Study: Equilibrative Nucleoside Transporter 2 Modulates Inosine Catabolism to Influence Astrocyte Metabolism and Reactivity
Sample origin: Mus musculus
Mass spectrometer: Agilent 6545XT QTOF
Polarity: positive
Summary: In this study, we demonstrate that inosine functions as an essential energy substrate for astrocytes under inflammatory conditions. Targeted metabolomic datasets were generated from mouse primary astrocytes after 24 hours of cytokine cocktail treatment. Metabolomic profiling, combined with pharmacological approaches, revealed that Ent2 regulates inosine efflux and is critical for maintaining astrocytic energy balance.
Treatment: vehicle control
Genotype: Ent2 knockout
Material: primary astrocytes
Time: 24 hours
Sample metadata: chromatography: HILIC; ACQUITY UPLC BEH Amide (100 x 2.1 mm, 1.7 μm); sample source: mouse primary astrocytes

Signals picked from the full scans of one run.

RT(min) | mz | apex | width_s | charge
2.42 | 152.107 | 2.8e2 | 6 | -
2.43 | 100.076 | 8.4e2 | 8 | -
2.44 | 87.044 | 5.1e2 | 8 | -
2.44 | 269.161 | 4.5e2 | 4 | -
2.44 | 222.113 | 4.4e2 | 24 | -
2.45 | 144.927 | 1.4e3 | 10 | -
2.45 | 193.120 | 6.7e2 | 11 | -
2.45 | 143.026 | 6.5e2 | 6 | -
2.45 | 160.901 | 4.7e2 | 11 | -
2.45 | 113.115 | 3.9e2 | 10 | -
2.45 | 98.975 | 1.2e3 | 26 | -
2.45 | 194.117 | 8.3e2 | 43 | -
2.45 | 94.065 | 3.9e2 | 13 | -
2.46 | 134.081 | 5.3e2 | 8 | -
2.46 | 169.133 | 3.3e2 | 9 | -
2.47 | 156.029 | 3.8e2 | 3 | -
2.48 | 147.169 | 6.5e2 | 16 | -
2.48 | 225.131 | 5.7e2 | 43 | -
2.48 | 162.013 | 5.5e2 | 4 | -
2.48 | 209.053 | 5.1e2 | 3 | -
2.48 | 128.126 | 4.6e2 | 18 | -
2.48 | 169.061 | 4.5e2 | 3 | -
2.49 | 292.096 | 8.0e2 | 3 | -
2.49 | 143.154 | 4.4e2 | 27 | -
2.49 | 172.181 | 3.2e2 | 11 | -
2.50 | 262.002 | 1.0e3 | 5 | -
2.50 | 183.002 | 9.8e2 | 3 | -
2.50 | 198.196 | 9.4e2 | 19 | -
2.50 | 125.015 | 8.0e2 | 5 | -
2.50 | 141.010 | 6.2e2 | 6 | -
2.50 | 155.008 | 6.2e2 | 3 | -
2.50 | 132.077 | 5.8e2 | 4 | -
2.50 | 182.001 | 5.6e2 | 9 | -
2.50 | 234.090 | 5.2e2 | 4 | -
2.50 | 228.005 | 4.4e2 | 9 | -
2.50 | 148.039 | 3.9e2 | 3 | -
2.50 | 196.143 | 3.7e2 | 7 | -
2.50 | 129.010 | 1.4e3 | 6 | -
2.50 | 69.070 | 1.4e3 | 7 | -
2.50 | 94.041 | 7.9e2 | 5 | -
2.50 | 497.021 | 6.0e2 | 4 | -
2.50 | 174.088 | 3.6e2 | 2 | -
2.50 | 225.206 | 2.8e2 | 9 | -
2.50 | 271.192 | 2.7e2 | 5 | -
2.50 | 78.005 | 2.7e2 | 4 | -
2.51 | 106.066 | 7.0e2 | 4 | -
2.51 | 155.026 | 6.8e2 | 4 | -
2.51 | 233.014 | 6.2e2 | 10 | -
2.51 | 107.049 | 5.9e2 | 12 | -
2.51 | 281.988 | 5.6e2 | 8 | -
2.51 | 275.979 | 5.5e2 | 5 | -
2.51 | 108.056 | 5.1e2 | 3 | -
2.51 | 154.086 | 4.2e2 | 22 | -
2.51 | 117.110 | 3.8e2 | 22 | -
2.52 | 82.065 | 9.1e2 | 42 | -
2.52 | 134.118 | 5.2e2 | 8 | -
2.52 | 113.016 | 4.0e2 | 2 | -
2.52 | 353.115 | 3.6e2 | 2 | -
2.52 | 239.222 | 2.8e2 | 4 | -
2.53 | 157.169 | 5.2e2 | 16 | -
2.53 | 519.381 | 4.1e2 | 10 | -
2.53 | 232.029 | 3.2e2 | 5 | -
2.54 | 85.084 | 1.4e3 | 19 | -
2.54 | 156.077 | 5.8e2 | 4 | -
2.54 | 297.961 | 3.6e2 | 4 | -
2.54 | 196.169 | 2.9e2 | 5 | -
2.54 | 104.053 | 1.6e3 | 9 | -
2.54 | 56.049 | 1.3e3 | 11 | -
2.54 | 96.056 | 6.9e2 | 2 | -
2.54 | 180.077 | 6.0e2 | 3 | -
2.54 | 296.243 | 3.0e2 | 5 | -
2.55 | 115.076 | 5.4e2 | 43 | -
2.55 | 87.044 | 3.5e2 | 6 | -
2.56 | 116.016 | 1.1e3 | 3 | -
2.56 | 394.121 | 1.1e3 | 3 | -
2.56 | 389.997 | 8.7e2 | 3 | -
2.56 | 100.021 | 5.2e2 | 2 | -
2.56 | 205.993 | 4.5e2 | 2 | -
2.56 | 204.086 | 4.0e2 | 8 | -
2.56 | 157.043 | 4.0e2 | 2 | -
2.56 | 140.126 | 3.3e2 | 9 | -
2.56 | 103.039 | 2.9e2 | 2 | -
2.57 | 217.028 | 1.2e3 | 3 | -
2.57 | 391.073 | 5.8e2 | 2 | -
2.57 | 86.006 | 3.8e2 | 2 | -
2.58 | 102.091 | 3.6e2 | 11 | -
2.59 | 121.040 | 1.3e3 | 3 | -
2.59 | 297.159 | 1.3e3 | 2 | -
2.59 | 155.081 | 7.3e2 | 3 | -
2.59 | 195.122 | 4.7e2 | 28 | -
2.59 | 266.992 | 4.2e2 | 3 | -
2.59 | 170.117 | 3.1e2 | 5 | -
2.59 | 283.070 | 1.3e3 | 2 | -
2.59 | 241.079 | 8.9e2 | 2 | -
2.59 | 144.065 | 7.4e2 | 3 | -
2.59 | 109.039 | 6.0e2 | 3 | -
2.59 | 96.068 | 5.8e2 | 6 | -
2.59 | 100.040 | 5.8e2 | 5 | -
2.59 | 299.044 | 4.9e2 | 2 | -
2.59 | 116.071 | 4.0e2 | 17 | -
2.59 | 212.102 | 4.0e2 | 2 | -
2.59 | 88.076 | 3.5e2 | 3 | -
2.60 | 228.097 | 4.6e2 | 2 | -
2.60 | 176.091 | 4.4e2 | 7 | -
2.60 | 155.107 | 3.1e2 | 2 | -
2.61 | 111.080 | 6.8e2 | 6 | -
2.61 | 88.039 | 4.9e2 | 15 | -
2.61 | 226.107 | 3.0e2 | 9 | -
2.62 | 150.058 | 1.2e3 | 10 | -
2.62 | 140.069 | 6.8e2 | 10 | -
2.62 | 121.101 | 6.4e2 | 43 | -
2.62 | 127.075 | 5.9e2 | 20 | -
2.62 | 124.086 | 5.9e2 | 44 | -
2.62 | 160.097 | 5.1e2 | 6 | -
2.62 | 123.117 | 4.0e2 | 12 | -
2.63 | 167.107 | 9.0e2 | 43 | -
2.63 | 101.060 | 6.9e2 | 14 | -
2.63 | 391.284 | 6.0e2 | 15 | -
2.63 | 337.141 | 5.4e2 | 21 | -
2.63 | 195.138 | 4.3e2 | 41 | -
2.63 | 194.102 | 3.4e2 | 7 | -
2.63 | 146.118 | 2.9e2 | 4 | -
2.63 | 211.135 | 2.8e2 | 4 | -
2.64 | 197.176 | 1.4e3 | 3 | -
2.64 | 156.139 | 5.9e2 | 18 | -
2.64 | 142.122 | 5.1e2 | 44 | -
2.64 | 78.985 | 4.1e2 | 7 | -
2.64 | 179.106 | 3.2e2 | 3 | -
2.64 | 226.180 | 2.5e2 | 8 | -
2.64 | 342.195 | 1.2e3 | 3 | -
2.64 | 155.070 | 6.0e2 | 11 | -
2.64 | 128.070 | 5.9e2 | 42 | -
2.64 | 218.113 | 5.0e2 | 13 | -
2.65 | 169.086 | 6.6e2 | 43 | -
2.65 | 241.002 | 3.6e2 | 6 | -
2.65 | 83.050 | 3.4e2 | 5 | -
2.65 | 141.090 | 3.4e2 | 4 | -
2.65 | 400.349 | 2.5e2 | 5 | -
2.66 | 223.976 | 1.0e3 | 14 | -
2.66 | 130.086 | 8.2e2 | 13 | -
2.66 | 111.055 | 7.7e2 | 9 | -
2.66 | 98.060 | 4.4e2 | 18 | -
2.66 | 126.066 | 4.3e2 | 8 | -
2.66 | 251.982 | 4.3e2 | 13 | -
2.66 | 152.057 | 3.9e2 | 7 | -
2.66 | 165.090 | 3.1e2 | 6 | -
2.66 | 250.986 | 3.0e2 | 7 | -
2.66 | 80.050 | 2.9e2 | 3 | -
2.67 | 114.037 | 1.3e3 | 3 | -
2.67 | 114.103 | 1.3e3 | 3 | -
2.67 | 143.117 | 7.2e2 | 15 | -
2.67 | 99.055 | 3.8e2 | 3 | -
2.68 | 413.266 | 3.2e2 | 4 | -
2.68 | 155.117 | 3.1e2 | 3 | -
2.69 | 152.070 | 6.2e2 | 25 | -
2.69 | 137.097 | 4.5e2 | 11 | -
2.69 | 243.043 | 4.0e2 | 3 | -
2.69 | 169.133 | 3.1e2 | 11 | -
2.69 | 183.102 | 4.5e2 | 12 | -
2.69 | 393.286 | 3.7e2 | 6 | -
2.69 | 102.127 | 3.6e2 | 3 | -
2.69 | 59.073 | 3.5e2 | 3 | -
2.70 | 201.100 | 1.3e3 | 13 | -
2.70 | 123.054 | 1.1e3 | 8 | -
2.70 | 88.087 | 7.3e2 | 2 | -
2.70 | 141.092 | 3.4e2 | 4 | -
2.70 | 217.063 | 3.4e2 | 3 | -
2.70 | 83.085 | 3.3e2 | 8 | -
2.71 | 109.064 | 5.8e2 | 7 | -
2.72 | 242.132 | 6.1e2 | 4 | -
2.72 | 108.045 | 3.4e2 | 5 | -
2.73 | 420.014 | 1.3e3 | 9 | -
2.73 | 110.060 | 4.6e2 | 9 | -
2.73 | 108.057 | 3.3e2 | 2 | -
2.74 | 276.100 | 6.9e2 | 8 | -
2.74 | 359.123 | 4.3e2 | 8 | -
2.74 | 222.112 | 6.5e2 | 13 | -
2.74 | 626.078 | 6.4e2 | 4 | -
2.74 | 376.050 | 6.2e2 | 6 | -
2.74 | 303.184 | 4.1e2 | 2 | -
2.74 | 129.066 | 3.3e2 | 4 | -
2.75 | 123.044 | 1.5e3 | 7 | -
2.75 | 91.054 | 1.2e3 | 8 | -
2.75 | 501.065 | 1.2e3 | 7 | -
2.75 | 795.056 | 9.0e2 | 7 | -
2.75 | 119.049 | 8.7e2 | 7 | -
2.75 | 648.059 | 8.2e2 | 5 | -
2.75 | 545.028 | 6.0e2 | 7 | -
2.75 | 196.180 | 4.8e2 | 2 | -
2.75 | 112.095 | 4.0e2 | 10 | -
2.75 | 83.050 | 3.5e2 | 4 | -
2.75 | 121.064 | 3.4e2 | 7 | -
2.75 | 142.141 | 3.4e2 | 7 | -
2.75 | 253.032 | 3.4e2 | 4 | -
2.75 | 241.105 | 2.6e2 | 3 | -
2.76 | 127.024 | 9.9e2 | 8 | -
2.76 | 670.041 | 6.2e2 | 7 | -
2.76 | 234.127 | 4.5e2 | 2 | -
2.77 | 166.134 | 8.5e2 | 5 | -
2.77 | 539.020 | 4.5e2 | 6 | -
2.77 | 193.121 | 3.5e2 | 3 | -
2.78 | 273.018 | 8.6e2 | 8 | -
2.78 | 153.138 | 6.4e2 | 8 | -
2.78 | 147.043 | 6.3e2 | 6 | -
2.78 | 95.049 | 6.0e2 | 7 | -
2.78 | 147.077 | 4.0e2 | 4 | -
2.78 | 222.196 | 3.7e2 | 2 | -
2.78 | 239.223 | 3.7e2 | 3 | -
2.78 | 137.106 | 2.9e2 | 4 | -
2.79 | 263.168 | 1.5e3 | 6 | -
2.79 | 96.080 | 7.6e2 | 43 | -
2.79 | 189.087 | 5.8e2 | 4 | -
2.79 | 214.190 | 4.5e2 | 5 | -
2.79 | 143.154 | 3.6e2 | 6 | -
2.79 | 103.123 | 3.1e2 | 10 | -
2.79 | 103.955 | 7.6e2 | 14 | -
2.79 | 342.237 | 4.9e2 | 16 | -
2.79 | 208.180 | 4.6e2 | 2 | -
2.79 | 108.080 | 4.5e2 | 41 | -
2.79 | 90.111 | 4.1e2 | 7 | -
2.79 | 78.985 | 3.5e2 | 6 | -
2.80 | 155.117 | 8.4e2 | 3 | -
2.80 | 55.054 | 6.5e2 | 14 | -
2.80 | 174.160 | 5.9e2 | 5 | -
2.80 | 198.087 | 3.8e2 | 2 | -
2.80 | 105.954 | 3.7e2 | 8 | -
2.80 | 457.969 | 3.0e2 | 3 | -
2.81 | 73.084 | 1.2e3 | 6 | -
2.81 | 110.096 | 9.0e2 | 9 | -
2.81 | 142.086 | 4.5e2 | 2 | -
2.81 | 817.038 | 3.9e2 | 7 | -
2.81 | 421.328 | 3.9e2 | 14 | -
2.81 | 115.086 | 3.6e2 | 2 | -
2.82 | 316.981 | 9.0e2 | 5 | -
2.82 | 441.996 | 5.2e2 | 8 | -
2.82 | 414.001 | 3.6e2 | 6 | -
2.82 | 82.998 | 3.5e2 | 3 | -
2.83 | 185.960 | 1.4e3 | 20 | -
2.83 | 332.956 | 5.5e2 | 8 | -
2.83 | 89.071 | 4.0e2 | 2 | -
2.83 | 180.102 | 3.9e2 | 15 | -
2.84 | 145.050 | 1.2e3 | 2 | -
2.90 | 316.981 | 9.9e2 | 7 | -
2.91 | 332.956 | 5.9e2 | 6 | -
2.92 | 138.055 | 7.8e2 | 4 | -
2.92 | 262.165 | 6.9e2 | 4 | -
2.92 | 119.049 | 4.4e2 | 3 | -
2.93 | 123.044 | 8.7e2 | 3 | -
2.94 | 165.054 | 1.6e3 | 5 | -
2.94 | 144.102 | 1.5e3 | 6 | -
2.94 | 182.082 | 1.3e3 | 5 | -
2.94 | 463.977 | 5.4e2 | 4 | -
2.94 | 95.049 | 3.5e2 | 4 | -
2.94 | 435.985 | 4.8e2 | 8 | -
2.94 | 77.038 | 4.6e2 | 6 | -
2.94 | 143.018 | 3.4e2 | 5 | -
2.94 | 124.076 | 2.9e2 | 2 | -
2.95 | 104.082 | 1.3e3 | 5 | -
2.95 | 226.091 | 7.1e2 | 5 | -
2.95 | 55.054 | 6.2e2 | 7 | -
2.95 | 229.155 | 5.9e2 | 19 | -
2.96 | 138.066 | 7.9e2 | 2 | -
2.96 | 294.999 | 6.5e2 | 7 | -
2.96 | 441.995 | 5.6e2 | 6 | -
2.96 | 90.111 | 4.7e2 | 6 | -
2.96 | 139.051 | 4.3e2 | 4 | -
2.96 | 162.113 | 3.5e2 | 5 | -
2.96 | 288.289 | 3.2e2 | 5 | -
2.96 | 201.933 | 2.7e2 | 3 | -
2.97 | 227.187 | 1.2e3 | 9 | -
2.97 | 91.054 | 6.0e2 | 6 | -
2.97 | 103.086 | 4.7e2 | 5 | -
2.97 | 95.086 | 4.7e2 | 4 | -
2.97 | 223.977 | 4.5e2 | 5 | -
2.97 | 213.207 | 4.4e2 | 5 | -
2.97 | 93.070 | 3.6e2 | 4 | -
2.97 | 817.036 | 3.5e2 | 4 | -
2.97 | 375.098 | 3.3e2 | 3 | -
2.97 | 399.347 | 2.8e2 | 3 | -
2.98 | 420.014 | 1.1e3 | 8 | -
2.98 | 104.071 | 8.7e2 | 7 | -
2.98 | 122.081 | 8.3e2 | 7 | -
2.98 | 262.121 | 5.3e2 | 4 | -
2.98 | 153.138 | 5.0e2 | 19 | -
2.98 | 157.169 | 4.7e2 | 6 | -
2.98 | 167.107 | 4.2e2 | 5 | -
2.98 | 93.011 | 3.7e2 | 4 | -
2.98 | 567.007 | 3.2e2 | 4 | -
2.98 | 296.244 | 2.7e2 | 5 | -
2.98 | 128.070 | 2.6e2 | 2 | -
2.98 | 686.012 | 2.5e2 | 3 | -
2.98 | 427.376 | 2.4e2 | 3 | -
2.99 | 116.107 | 1.5e3 | 7 | -
2.99 | 75.092 | 7.0e2 | 7 | -
2.99 | 106.087 | 4.9e2 | 5 | -
2.99 | 359.124 | 4.8e2 | 6 | -
2.99 | 310.966 | 4.4e2 | 5 | -
2.99 | 196.144 | 3.2e2 | 4 | -
2.99 | 230.186 | 2.7e2 | 2 | -
2.99 | 545.027 | 6.2e2 | 7 | -
2.99 | 102.091 | 5.9e2 | 11 | -
2.99 | 361.190 | 5.2e2 | 5 | -
2.99 | 168.043 | 4.6e2 | 10 | -
2.99 | 101.008 | 4.2e2 | 4 | -
2.99 | 81.071 | 3.8e2 | 6 | -
2.99 | 74.096 | 3.6e2 | 4 | -
2.99 | 330.231 | 3.5e2 | 3 | -
2.99 | 123.092 | 3.0e2 | 3 | -
2.99 | 139.095 | 3.0e2 | 6 | -
3.00 | 795.056 | 8.6e2 | 6 | -
3.00 | 670.041 | 6.3e2 | 7 | -
3.00 | 201.100 | 4.8e2 | 7 | -
3.00 | 114.066 | 4.3e2 | 6 | -
3.00 | 109.065 | 2.9e2 | 4 | -
3.01 | 160.108 | 3.6e2 | 7 | -
3.01 | 152.070 | 3.4e2 | 4 | -
3.01 | 400.028 | 3.2e2 | 5 | -
3.02 | 273.017 | 9.1e2 | 8 | -
3.02 | 297.159 | 8.5e2 | 3 | -
3.02 | 211.069 | 5.4e2 | 6 | -
3.02 | 124.086 | 2.6e2 | 3 | -
3.03 | 648.059 | 9.0e2 | 6 | -
3.03 | 131.117 | 6.5e2 | 8 | -
3.03 | 109.076 | 3.8e2 | 5 | -
3.04 | 1023.102 | 8.0e2 | 4 | 1
3.04 | 539.020 | 6.2e2 | 7 | -
3.04 | 585.553 | 4.0e2 | 5 | -
3.05 | 775.071 | 1.3e3 | 6 | -
3.05 | 751.092 | 1.1e3 | 4 | -
3.05 | 1148.115 | 4.9e2 | 3 | -
3.05 | 108.995 | 4.5e2 | 2 | -
3.05 | 898.087 | 4.4e2 | 4 | -
3.05 | 1018.148 | 4.0e2 | 2 | -
3.06 | 876.107 | 9.3e2 | 3 | -
3.06 | 1143.160 | 5.8e2 | 2 | -
3.06 | 753.089 | 3.6e2 | 2 | -
3.07 | 774.076 | 9.0e2 | 5 | -
3.08 | 163.974 | 1.2e3 | 11 | -
3.09 | 271.158 | 1.1e3 | 10 | -
3.09 | 413.998 | 6.8e2 | 10 | -
3.09 | 545.027 | 5.9e2 | 2 | -
3.09 | 288.984 | 5.2e2 | 11 | -
3.09 | 112.076 | 1.1e3 | 9 | -
3.09 | 420.014 | 1.1e3 | 3 | -
3.09 | 186.160 | 6.8e2 | 6 | -
3.09 | 95.060 | 6.8e2 | 11 | -
3.09 | 294.999 | 6.4e2 | 3 | -
3.09 | 435.985 | 5.1e2 | 2 | -
3.09 | 310.965 | 4.6e2 | 2 | -
3.09 | 123.091 | 3.9e2 | 6 | -
3.09 | 359.123 | 3.6e2 | 5 | -
3.09 | 78.034 | 3.2e2 | 3 | -
3.10 | 185.960 | 1.4e3 | 5 | -
3.10 | 248.149 | 1.3e3 | 9 | -
3.10 | 92.050 | 1.3e3 | 7 | -
3.10 | 85.910 | 5.4e2 | 19 | -
3.11 | 123.055 | 1.5e3 | 5 | -
3.11 | 83.911 | 1.2e3 | 22 | -
3.11 | 316.982 | 9.3e2 | 3 | -
3.11 | 463.978 | 5.8e2 | 2 | -
3.11 | 111.055 | 5.3e2 | 6 | -
3.11 | 125.071 | 5.3e2 | 18 | -
3.11 | 93.057 | 4.2e2 | 10 | -
3.11 | 288.289 | 3.4e2 | 10 | -
3.11 | 202.101 | 3.3e2 | 2 | -
3.12 | 59.060 | 1.3e3 | 17 | -
3.13 | 129.102 | 5.6e2 | 20 | -
3.13 | 213.207 | 3.8e2 | 13 | -
3.13 | 328.223 | 3.0e2 | 6 | -
3.14 | 90.091 | 1.3e3 | 7 | -
3.14 | 101.008 | 5.6e2 | 8 | -
3.14 | 148.097 | 5.1e2 | 12 | -
3.14 | 100.076 | 4.3e2 | 10 | -
3.14 | 104.081 | 3.5e2 | 6 | -
3.14 | 225.206 | 3.3e2 | 4 | -
3.14 | 210.196 | 2.8e2 | 15 | -
3.14 | 139.075 | 6.5e2 | 12 | -
3.14 | 93.070 | 5.6e2 | 11 | -
3.14 | 261.174 | 5.5e2 | 11 | -
3.14 | 139.051 | 5.3e2 | 9 | -
3.14 | 77.038 | 4.2e2 | 11 | -
3.14 | 114.066 | 4.0e2 | 8 | -
3.14 | 81.913 | 3.8e2 | 16 | -
3.14 | 186.196 | 3.5e2 | 10 | -
3.14 | 56.049 | 3.4e2 | 7 | -
3.14 | 83.999 | 3.0e2 | 4 | -
3.14 | 184.180 | 3.0e2 | 3 | -
3.15 | 82.998 | 1.4e3 | 10 | -
3.15 | 130.159 | 1.1e3 | 9 | -
3.15 | 124.086 | 4.2e2 | 4 | -
3.15 | 330.231 | 3.6e2 | 10 | -
3.15 | 169.133 | 2.8e2 | 3 | -
3.16 | 241.154 | 1.6e3 | 22 | -
3.16 | 109.076 | 8.9e2 | 8 | -
3.16 | 198.087 | 6.4e2 | 4 | -
3.16 | 91.054 | 4.6e2 | 9 | -
3.16 | 156.077 | 4.3e2 | 7 | -
3.16 | 143.019 | 3.9e2 | 6 | -
3.16 | 128.070 | 3.8e2 | 8 | -
3.16 | 186.113 | 3.7e2 | 5 | -
